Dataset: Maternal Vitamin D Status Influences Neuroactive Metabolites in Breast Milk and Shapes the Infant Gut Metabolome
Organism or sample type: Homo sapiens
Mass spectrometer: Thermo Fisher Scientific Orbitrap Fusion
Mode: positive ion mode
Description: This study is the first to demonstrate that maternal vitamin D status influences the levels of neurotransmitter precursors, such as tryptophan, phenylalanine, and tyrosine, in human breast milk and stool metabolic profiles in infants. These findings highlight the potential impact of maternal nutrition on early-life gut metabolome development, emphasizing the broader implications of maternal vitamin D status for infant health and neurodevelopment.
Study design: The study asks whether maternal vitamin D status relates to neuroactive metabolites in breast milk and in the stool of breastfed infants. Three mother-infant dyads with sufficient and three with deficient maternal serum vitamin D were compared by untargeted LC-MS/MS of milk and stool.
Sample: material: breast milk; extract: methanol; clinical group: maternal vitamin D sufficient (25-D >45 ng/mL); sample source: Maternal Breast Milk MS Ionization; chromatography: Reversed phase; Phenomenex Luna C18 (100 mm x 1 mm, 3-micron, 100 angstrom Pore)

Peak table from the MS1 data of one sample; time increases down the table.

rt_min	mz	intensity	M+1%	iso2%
18.13	371.2882	1.3e4	-	-
18.13	160.9837	1.2e4	-	-
18.18	314.0002	1.6e4	-	-
18.19	371.2922	1.9e4	-	-
18.20	371.2999	6.7e4	23	-
18.20	227.9828	3.2e4	-	-
18.22	202.1802	4.5e4	-	-
18.22	371.3661	1.9e4	-	-
18.24	371.3005	7.2e4	23	-
18.25	204.9668	3.1e4	-	-
18.28	289.2161	1.5e4	-	-
18.29	285.0658	1.3e4	-	-
18.31	371.3487	1.4e4	-	-
18.32	372.3036	2.0e4	-	-
18.35	255.1591	2.8e4	-	-
18.39	372.3035	1.5e4	-	-
18.39	272.1913	1.2e4	-	-
18.41	294.2638	5.0e4	-	-
18.41	371.3672	1.8e4	-	-
18.41	372.3033	1.8e4	-	-
18.41	371.2664	1.6e4	-	-
18.43	371.3353	3.4e4	-	-
18.44	271.1879	7.9e4	-	-
18.44	225.1961	1.6e4	-	-
18.45	371.3006	7.1e4	-	-
18.45	172.1696	3.3e4	16	-
18.46	139.0179	2.5e4	-	-
18.47	588.4936	1.4e4	-	-
18.48	225.1485	3.7e4	15	-
18.48	216.1383	2.2e4	-	-
18.48	201.9757	1.6e4	-	-
18.50	371.3999	1.2e4	-	-
18.51	371.3317	7.9e4	-	-
18.51	516.2374	2.2e4	-	-
18.51	129.0699	1.7e4	-	-
18.54	371.3007	7.8e4	-	-
18.56	371.2886	1.5e4	-	-
18.59	112.5196	1.2e4	-	-
18.61	307.2267	2.0e4	-	-
18.63	161.0961	1.2e4	-	-
